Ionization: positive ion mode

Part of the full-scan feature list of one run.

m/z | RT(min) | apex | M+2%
558.048 | 0.94 | 5.0e1 | -
354.081 | 0.94 | 4.1e1 | -
1751.358 | 0.94 | 4.0e1 | -
189.034 | 0.94 | 3.2e1 | -
175.111 | 0.94 | 2.6e1 | -
174.076 | 0.95 | 5.5e1 | -
396.012 | 0.95 | 5.4e1 | -
381.522 | 0.95 | 4.8e1 | -
805.108 | 0.96 | 5.5e1 | -
454.977 | 0.96 | 4.7e1 | -
775.059 | 0.96 | 2.0e1 | -
499.081 | 0.96 | 4.2e1 | -
861.041 | 0.96 | 3.4e1 | -
518.961 | 0.97 | 4.6e1 | -
143.036 | 0.97 | 2.8e1 | -
169.012 | 0.98 | 6.2e1 | -
174.887 | 0.98 | 3.3e1 | -
501.009 | 0.99 | 4.5e1 | -
105.111 | 0.99 | 1.7e1 | -
508.993 | 1.00 | 1.7e1 | -
210.933 | 1.01 | 2.6e1 | -
123.047 | 1.02 | 5.3e1 | -
494.985 | 1.02 | 3.4e1 | -
219.022 | 1.02 | 2.1e1 | -
836.049 | 1.03 | 2.4e1 | -
1201.127 | 1.03 | 2.3e1 | -
553.020 | 1.03 | 1.7e1 | -
493.975 | 1.04 | 2.2e1 | -
367.080 | 1.04 | 1.5e1 | -
490.146 | 1.05 | 3.4e1 | -
489.163 | 1.05 | 2.7e1 | -
499.070 | 1.05 | 2.3e1 | -
494.977 | 1.06 | 3.9e1 | -
531.017 | 1.06 | 2.1e1 | -
134.047 | 1.07 | 3.0e1 | -
837.071 | 1.07 | 2.7e1 | -
455.078 | 1.07 | 2.3e1 | -
149.060 | 1.07 | 1.6e1 | -
361.919 | 1.07 | 1.3e1 | -
230.982 | 1.09 | 3.4e1 | -
